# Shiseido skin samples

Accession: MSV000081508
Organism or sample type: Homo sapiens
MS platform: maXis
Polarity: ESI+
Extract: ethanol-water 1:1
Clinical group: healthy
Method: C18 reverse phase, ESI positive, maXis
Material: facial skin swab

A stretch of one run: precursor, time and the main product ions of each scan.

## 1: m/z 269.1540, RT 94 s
mz = np.array([89.061,101.061,133.088,145.085,151.096,163.940,177.109,181.104,195.908,207.126,214.916,216.945,217.087,232.921,234.952,234.982,250.148,251.150,252.925,252.945,267.080,269.156])
abundance = np.array([100,278,42,170,109,14,65,158,97,136,89,16,59,71,203,103,46,16,64,36,56,999])

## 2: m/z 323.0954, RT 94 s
mz = np.array([120.078,178.870,207.051,211.061,225.911,233.048,246.020,246.891,251.080,253.080,277.097,278.104,291.051,295.110])
abundance = np.array([62,71,128,67,86,77,94,107,273,100,999,61,47,180])

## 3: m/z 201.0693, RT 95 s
mz = np.array([132.985,159.965,176.981,182.977,184.964])
abundance = np.array([617,843,421,999,866])

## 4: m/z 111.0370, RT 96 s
mz = np.array([82.026,88.024,91.027,97.026,100.046,102.034,108.020])
abundance = np.array([999,556,577,626,999,647,633])

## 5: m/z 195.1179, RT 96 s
mz = np.array([129.054,133.087,140.957,158.966,176.982,179.089,180.232,188.969,195.119])
abundance = np.array([343,440,485,412,999,241,314,318,310])

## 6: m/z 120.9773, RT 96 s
mz = np.array([84.959,102.970,103.037,111.039,120.980])
abundance = np.array([999,416,132,116,345])

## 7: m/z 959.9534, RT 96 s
mz = np.array([571.673,672.380,704.836,724.701,726.362,739.109,745.761,749.917,767.142,827.610,861.644,888.611,958.004])
abundance = np.array([259,659,400,670,623,870,682,588,329,999,752,611,435])

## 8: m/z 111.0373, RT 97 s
mz = np.array([81.882,87.926,88.021,91.061,97.031,99.013])
abundance = np.array([84,121,863,61,999,131])

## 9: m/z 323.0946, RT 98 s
mz = np.array([175.119,181.052,189.043,202.999,205.034,225.000,233.069,233.093,236.863,251.075,269.926,273.050,274.092,277.097,277.196,278.102,279.097,291.132,295.101,295.123,296.118,312.926])
abundance = np.array([93,196,319,71,101,67,96,90,88,224,69,91,74,999,43,206,117,65,120,97,94,104])

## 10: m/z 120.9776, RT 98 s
mz = np.array([84.960,99.530,102.969,120.980])
abundance = np.array([999,150,230,279])

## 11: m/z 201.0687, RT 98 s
mz = np.array([155.021,177.961,183.217,184.936,184.966,201.071])
abundance = np.array([97,103,135,108,88,999])

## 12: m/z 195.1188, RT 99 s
mz = np.array([89.063,108.928,133.086,138.063,158.967,172.949,176.984,177.979])
abundance = np.array([553,74,307,172,999,225,377,278])

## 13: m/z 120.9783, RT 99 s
mz = np.array([84.961,96.991,102.968,120.979])
abundance = np.array([999,129,658,720])

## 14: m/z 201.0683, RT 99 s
mz = np.array([164.972,168.030,177.976,201.071])
abundance = np.array([109,123,98,999])

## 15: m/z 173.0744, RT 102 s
mz = np.array([133.979,142.983,150.016,153.047,154.053,154.988,156.968,173.076])
abundance = np.array([214,219,52,71,123,63,101,999])

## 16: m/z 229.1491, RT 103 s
mz = np.array([116.088,123.077,174.930,175.143,191.946,209.947,211.984,229.152])
abundance = np.array([80,462,409,351,138,558,500,999])

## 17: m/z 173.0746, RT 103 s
mz = np.array([128.020,156.977,173.077])
abundance = np.array([149,156,999])

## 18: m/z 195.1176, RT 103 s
mz = np.array([149.093,151.093,158.995,176.979,177.976,195.117])
abundance = np.array([157,176,163,999,184,468])

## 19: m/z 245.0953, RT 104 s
mz = np.array([121.078,191.021,216.964,224.793,228.965,245.096])
abundance = np.array([144,167,153,165,195,999])

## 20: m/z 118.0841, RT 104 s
mz = np.array([106.518,115.501,118.087])
abundance = np.array([216,295,999])

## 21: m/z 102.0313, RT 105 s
mz = np.array([84.729,84.961,88.325,97.032,99.531,99.661,99.694])
abundance = np.array([114,999,85,418,350,111,58])

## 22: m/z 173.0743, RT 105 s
mz = np.array([83.084,95.059,124.980,128.070,133.960,138.947,150.012,154.057,173.078])
abundance = np.array([113,153,31,103,175,109,136,319,999])

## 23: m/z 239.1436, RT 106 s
mz = np.array([89.060,90.068,133.086,134.089,151.097,177.111,195.119,196.124,200.948,223.120])
abundance = np.array([450,40,999,95,93,272,109,44,41,63])

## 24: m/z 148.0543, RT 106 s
mz = np.array([117.157,119.001,121.023,139.048])
abundance = np.array([145,999,745,182])

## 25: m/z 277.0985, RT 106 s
mz = np.array([202.092,203.918,207.052,234.954,243.045,243.915,248.940,251.083,252.954,253.049,257.968,259.119,270.063,275.110,275.141])
abundance = np.array([624,536,609,786,132,558,455,683,191,176,448,544,514,999,551])

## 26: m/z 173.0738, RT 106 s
mz = np.array([124.971,142.981,150.011,154.055,168.026])
abundance = np.array([675,874,633,683,999])

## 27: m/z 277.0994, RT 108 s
mz = np.array([194.909,202.892,205.013,216.955,219.047,230.931,233.140,234.948,248.939,251.081,251.290,252.956,254.951,259.014,269.039,275.122,277.102])
abundance = np.array([56,67,72,46,60,75,49,151,45,104,45,122,55,51,26,49,999])

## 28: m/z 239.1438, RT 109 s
mz = np.array([89.059,90.063,133.085,134.089,151.097,177.111,195.124,221.135])
abundance = np.array([413,58,999,67,46,383,114,44])

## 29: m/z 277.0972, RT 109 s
mz = np.array([103.128,146.911,152.955,180.948,230.927,231.051,236.955,237.151,248.938,253.956,257.768,257.979,259.001,259.969,266.943,274.729,275.120])
abundance = np.array([149,685,999,413,710,726,471,883,413,578,570,710,462,694,636,784,578])

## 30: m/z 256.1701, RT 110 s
mz = np.array([89.059,133.085,151.095,177.114,239.148,240.151])
abundance = np.array([59,132,50,101,999,88])

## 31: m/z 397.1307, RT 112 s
mz = np.array([133.099,219.051,235.079,237.065,254.908,263.076,277.093,281.093,307.094,351.092,351.133,352.099,352.140,368.167,368.892,374.891,377.983,378.367])
abundance = np.array([67,64,44,48,59,138,59,50,56,76,999,65,170,56,79,50,42,50])

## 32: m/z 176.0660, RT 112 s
mz = np.array([97.995,125.005,130.954,132.019,133.979,146.964,152.992,153.804,153.923,154.059,154.188,156.973,158.002,158.980,167.065,176.068])
abundance = np.array([115,57,93,103,105,101,100,60,81,134,45,122,222,44,105,999])

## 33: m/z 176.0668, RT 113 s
mz = np.array([97.008,107.012,119.035,138.965,154.055,156.969,158.878,158.961,159.088,176.070])
abundance = np.array([75,13,93,60,136,228,27,64,11,999])

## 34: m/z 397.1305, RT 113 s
mz = np.array([184.121,193.035,219.028,219.054,237.060,239.068,263.079,306.863,307.106,319.978,347.008,351.133,351.201,352.137,352.907,377.029])
abundance = np.array([42,47,48,125,41,48,119,51,81,59,67,999,86,69,44,50])

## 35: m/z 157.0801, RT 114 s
mz = np.array([95.083,97.029,102.970,124.949,131.069,133.083,133.975,135.941,137.870,138.991,142.980,143.061,157.083])
abundance = np.array([33,23,26,34,23,35,7,23,8,44,30,28,999])

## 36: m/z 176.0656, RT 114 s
mz = np.array([106.026,119.033,132.044,133.975,136.946,141.049,145.016,146.835,154.057,154.943,157.999,176.068])
abundance = np.array([93,73,226,61,76,115,71,49,430,29,76,999])

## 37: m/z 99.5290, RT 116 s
mz = np.array([81.520,81.548,97.032,99.532])
abundance = np.array([490,198,810,999])

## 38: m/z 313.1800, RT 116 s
mz = np.array([99.051,101.060,102.061,133.088,145.084,146.091,158.087,163.098,163.138,164.099,177.116,188.971,189.110,197.130,207.136,225.135,242.940,268.041,269.165,279.933,294.921,313.182])
abundance = np.array([103,141,91,117,335,82,82,71,69,90,83,82,101,77,71,78,70,100,64,95,119,999])

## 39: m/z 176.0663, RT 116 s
mz = np.array([126.040,133.094,138.958,141.048,150.012,154.055,157.957,158.003,176.068])
abundance = np.array([14,43,55,43,39,281,50,52,999])

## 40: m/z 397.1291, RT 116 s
mz = np.array([193.044,263.078,274.839,277.095,307.107,351.132,352.133,353.128,379.893])
abundance = np.array([41,105,45,49,209,999,160,43,44])

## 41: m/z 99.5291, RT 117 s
mz = np.array([79.020,99.532])
abundance = np.array([294,999])

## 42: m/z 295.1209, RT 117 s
mz = np.array([120.078,149.060,166.085,186.090,194.015,199.888,206.966,209.067,237.039,249.122,249.152,252.904,252.946,260.922,273.835,274.912,275.856,277.253,280.330])
abundance = np.array([283,239,999,403,522,164,358,413,65,547,676,502,373,651,522,373,234,388,124])

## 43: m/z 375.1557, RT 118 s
mz = np.array([262.060,287.119,311.189,317.213,323.130,331.178,338.884,356.871,368.185,373.185,375.159])
abundance = np.array([48,81,63,59,113,31,35,109,34,110,999])

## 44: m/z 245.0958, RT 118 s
mz = np.array([187.088,204.987,227.175,227.938,245.098])
abundance = np.array([56,111,62,120,999])

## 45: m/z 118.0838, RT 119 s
mz = np.array([82.014,118.085])
abundance = np.array([189,999])

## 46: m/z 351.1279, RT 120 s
mz = np.array([100.991,145.018,221.878,230.003,237.039,237.061,245.910,251.074,263.086,269.099,270.098,289.112,290.143,296.864,300.891,328.177,328.867,337.761,339.871,349.175,351.132])
abundance = np.array([176,208,178,60,204,176,146,243,166,114,105,125,178,129,253,41,107,189,152,365,999])

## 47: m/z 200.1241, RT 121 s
mz = np.array([95.085,112.110,154.121,155.122,178.941,200.127])
abundance = np.array([151,277,962,119,40,999])

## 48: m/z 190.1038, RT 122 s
mz = np.array([84.965,118.088,125.987,129.063,144.100,145.032,146.987,153.956,162.013,190.107])
abundance = np.array([176,163,178,222,999,205,59,121,281,163])

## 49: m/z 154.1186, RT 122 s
mz = np.array([95.088,112.110,113.109,117.932,128.983,131.976,143.994,154.122])
abundance = np.array([228,275,190,218,135,221,157,999])

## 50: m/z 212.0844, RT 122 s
mz = np.array([147.057,160.050,176.069,176.102,191.071,194.126,195.126,212.087])
abundance = np.array([145,187,131,140,133,161,243,999])

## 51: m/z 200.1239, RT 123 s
mz = np.array([95.085,112.112,154.121,155.125,182.115,200.127])
abundance = np.array([163,84,999,108,49,680])

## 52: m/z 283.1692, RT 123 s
mz = np.array([89.059,108.080,133.086,133.109,134.090,177.111,178.118,195.121,222.118,223.116,239.148,240.152])
abundance = np.array([465,56,999,48,104,822,134,224,43,41,126,40])

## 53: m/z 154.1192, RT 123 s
mz = np.array([112.112,113.965,116.981,154.122])
abundance = np.array([580,167,95,999])

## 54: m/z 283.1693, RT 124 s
mz = np.array([89.059,107.068,133.085,134.089,151.096,177.111,195.120,239.147])
abundance = np.array([607,69,999,53,43,485,103,134])

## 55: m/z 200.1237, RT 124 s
mz = np.array([95.085,112.112,154.121,155.123,200.126])
abundance = np.array([116,133,999,67,679])

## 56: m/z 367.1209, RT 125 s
mz = np.array([189.042,207.052,233.069,251.080,277.097,278.100,321.122,322.128])
abundance = np.array([72,77,72,58,194,48,999,113])

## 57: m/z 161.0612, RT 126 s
mz = np.array([108.027,113.034,116.029,117.040,119.001,125.984,126.043,130.043,131.975,137.910,138.882,139.049,141.957,144.001,145.014,148.055,161.063])
abundance = np.array([25,32,25,23,30,42,63,27,13,9,19,192,12,34,19,86,999])

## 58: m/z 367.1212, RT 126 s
mz = np.array([207.053,233.066,251.081,277.097,321.122,322.126,323.125])
abundance = np.array([54,106,52,117,999,130,44])

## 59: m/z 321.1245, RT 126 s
mz = np.array([117.951,136.073,169.996,175.096,252.906,270.923,276.123,278.892,301.906,303.068,304.153,310.086,319.129])
abundance = np.array([95,999,376,462,497,296,271,191,281,361,823,251,612])

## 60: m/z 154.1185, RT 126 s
mz = np.array([95.086,106.992,111.074,112.114,124.999,131.064,135.947])
abundance = np.array([999,351,232,608,300,224,272])

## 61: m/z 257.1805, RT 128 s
mz = np.array([95.089,112.084,125.087,158.122,191.178,211.181,215.006,219.091,230.923,239.156])
abundance = np.array([327,550,454,794,336,493,301,410,284,999])

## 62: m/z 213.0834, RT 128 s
mz = np.array([160.056,191.974,192.016,210.039,213.086])
abundance = np.array([134,22,53,81,999])

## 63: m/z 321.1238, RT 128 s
mz = np.array([91.054,121.062,133.087,136.075,156.094,158.123,159.083,169.053,179.076,223.103,225.898,232.934,233.066,251.082,261.135,286.137,301.909,304.069,304.157,319.125,319.158])
abundance = np.array([252,425,222,999,213,310,273,207,258,164,200,319,246,188,197,170,367,155,671,298,170])
